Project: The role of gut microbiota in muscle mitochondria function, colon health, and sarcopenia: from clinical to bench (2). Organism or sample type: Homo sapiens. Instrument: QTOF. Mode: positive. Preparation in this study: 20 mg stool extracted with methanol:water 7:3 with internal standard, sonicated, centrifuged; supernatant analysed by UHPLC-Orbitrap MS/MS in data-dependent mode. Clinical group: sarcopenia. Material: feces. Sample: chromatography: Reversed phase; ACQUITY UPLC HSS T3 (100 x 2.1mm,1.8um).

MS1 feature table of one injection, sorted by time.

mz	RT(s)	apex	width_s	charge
283.115	210	4.6e2	22	-
144.081	211	9.8e2	5	-
541.261	211	8.2e2	2	-
91.055	211	2.8e2	4	-
177.948	211	3.5e2	6	-
146.060	212	9.5e2	3	-
350.243	212	5.9e2	4	-
121.102	212	5.8e2	3	-
210.111	212	4.7e2	2	-
191.107	212	4.6e2	14	-
209.117	212	1.1e3	32	-
239.088	212	3.4e2	3	-
225.111	213	1.2e3	22	-
94.041	213	4.2e2	110	-
153.091	214	4.3e2	27	-
87.044	214	7.6e2	36	-
124.076	214	6.1e2	2	-
361.116	214	4.6e2	2	-
149.096	214	3.2e2	7	-
313.156	214	2.7e2	3	-
198.127	215	5.3e2	5	-
195.102	215	3.7e2	11	-
321.131	215	3.3e2	3	-
131.930	215	2.3e2	4	-
301.118	215	3.2e2	4	-
327.133	216	7.2e2	3	-
141.090	216	3.7e2	5	-
319.128	216	1.3e3	3	-
341.111	216	1.1e3	3	-
471.223	216	8.4e2	6	-
223.094	216	5.8e2	40	-
125.025	216	3.6e2	5	-
453.343	217	8.6e2	3	-
475.324	217	5.4e2	2	-
97.065	217	3.9e2	23	-
297.130	217	3.1e2	3	-
279.120	217	8.8e2	33	-
126.091	217	6.6e2	5	-
585.287	217	6.3e2	2	-
347.233	217	3.8e2	2	-
267.157	217	3.2e2	2	-
295.114	217	3.1e2	4	-
95.049	218	6.0e2	45	-
271.152	218	4.3e2	4	-
141.040	218	3.6e2	38	-
137.060	218	3.3e2	5	-
262.980	218	3.1e2	2	-
342.201	218	2.9e2	3	-
337.162	218	3.5e2	5	-
283.153	219	5.3e2	35	-
281.136	219	8.4e2	39	-
401.171	219	6.5e2	3	-
241.105	219	5.5e2	16	-
170.118	220	6.5e2	2	-
293.186	220	3.4e2	3	-
182.081	220	1.1e3	3	-
164.071	220	5.9e2	3	-
361.113	220	5.8e2	3	-
125.096	220	3.5e2	6	-
415.223	220	3.4e2	3	-
323.190	220	3.2e2	9	-
71.049	220	3.1e2	5	-
653.333	221	1.2e3	3	-
250.180	221	6.2e2	4	-
111.044	221	3.9e2	9	-
151.075	221	3.3e2	18	-
335.232	221	3.3e2	2	-
245.186	221	3.0e2	3	-
265.105	222	1.3e3	3	-
207.100	222	6.0e2	44	-
251.126	222	5.8e2	29	-
151.112	222	4.3e2	25	-
255.121	222	3.1e2	12	-
159.992	222	3.1e2	2	-
243.123	222	2.7e2	4	-
179.107	222	6.5e2	15	-
253.105	222	3.9e2	28	-
133.102	222	3.8e2	12	-
81.033	222	3.5e2	33	-
193.122	222	3.4e2	15	-
285.130	222	3.2e2	13	-
369.164	223	3.8e2	19	-
136.922	223	2.5e2	3	-
441.212	223	5.2e2	3	-
338.178	223	3.0e2	2	-
169.122	223	2.7e2	6	-
629.312	224	4.6e2	2	-
279.158	224	3.6e2	3	-
100.076	224	3.6e2	10	-
237.110	224	6.9e2	34	-
93.070	224	3.8e2	23	-
337.174	225	1.2e3	5	-
262.981	225	2.6e2	5	-
225.148	225	5.4e2	44	-
205.122	225	4.4e2	29	-
293.137	226	7.2e2	6	-
335.147	226	5.1e2	5	-
353.167	226	4.1e2	2	-
277.143	226	3.9e2	3	-
120.080	226	3.8e2	2	-
313.164	226	3.5e2	2	-
333.131	226	9.5e2	3	-
311.148	226	5.7e2	6	-
237.143	226	4.9e2	3	-
697.360	227	8.9e2	3	-
155.107	227	6.3e2	23	-
149.096	227	3.4e2	3	-
107.049	227	3.4e2	6	-
249.110	228	1.1e3	3	-
167.106	228	1.2e3	25	-
223.132	228	9.5e2	48	-
310.162	228	6.1e2	2	-
288.180	228	5.4e2	3	-
289.118	228	5.1e2	2	-
358.270	228	4.7e2	3	-
191.107	228	2.6e2	4	-
378.239	230	3.7e2	3	-
109.101	230	4.6e2	18	-
121.102	231	3.0e2	5	-
352.190	231	1.1e3	6	-
183.101	231	8.6e2	31	-
385.219	231	6.2e2	8	-
267.158	231	4.2e2	4	-
741.386	232	6.9e2	3	-
221.153	232	3.8e2	3	-
221.117	232	8.9e2	35	-
99.044	232	6.8e2	56	-
86.507	232	6.2e2	2	-
325.161	232	4.5e2	5	-
265.142	232	4.5e2	48	-
79.055	232	4.3e2	30	-
496.303	232	4.1e2	3	-
119.085	232	4.0e2	5	-
303.170	232	2.4e2	6	-
269.142	233	1.3e3	3	-
241.146	233	1.3e3	4	-
232.028	233	1.2e3	3	-
421.304	233	4.3e2	2	-
297.131	233	4.3e2	33	-
350.232	233	3.8e2	6	-
104.993	233	3.5e2	31	-
195.102	233	3.2e2	5	-
255.120	233	2.6e2	2	-
498.781	233	4.5e2	3	-
172.134	233	3.8e2	12	-
153.091	233	2.6e2	5	-
151.074	233	2.4e2	5	-
337.169	234	5.1e2	4	-
169.124	234	2.5e2	3	-
309.180	234	1.1e3	3	-
307.165	234	5.0e2	2	-
329.147	234	4.5e2	2	-
125.096	234	4.2e2	13	-
163.112	234	2.7e2	5	-
701.391	235	9.1e2	3	-
294.169	235	6.9e2	3	-
100.076	235	5.5e2	4	-
197.117	235	7.0e2	41	-
81.070	235	6.8e2	52	-
263.126	235	5.2e2	48	-
107.086	235	4.2e2	25	-
180.978	236	1.0e3	163	-
85.065	236	4.6e2	33	-
229.191	236	8.6e2	3	-
113.060	236	6.3e2	45	-
250.180	236	5.8e2	4	-
137.060	236	5.1e2	8	-
309.131	236	3.9e2	45	-
269.137	236	3.4e2	9	-
137.096	236	3.2e2	5	-
331.115	237	1.3e3	4	1
326.159	237	9.0e2	3	-
780.456	237	7.3e2	2	-
333.130	237	4.9e2	6	-
358.222	237	4.4e2	3	-
256.964	237	1.1e3	61	-
518.317	237	8.5e2	4	2
520.794	237	7.6e2	4	2
347.088	237	3.5e2	4	-
93.069	237	3.2e2	7	-
380.203	238	4.7e2	3	-
130.159	238	3.7e2	7	-
281.175	239	6.4e2	35	-
417.216	239	4.1e2	2	-
67.054	239	3.0e2	4	-
745.417	239	6.0e2	2	-
204.124	239	4.3e2	3	-
193.122	239	3.0e2	6	-
121.101	239	2.7e2	5	-
123.081	240	5.2e2	10	-
127.075	240	4.1e2	57	-
111.044	240	3.9e2	3	-
237.060	240	3.8e2	2	-
307.165	240	9.7e2	3	-
181.122	240	9.6e2	41	-
329.146	240	8.4e2	3	-
202.050	240	7.6e2	4	-
319.163	240	6.0e2	6	-
492.291	240	4.6e2	3	-
385.225	240	3.6e2	2	-
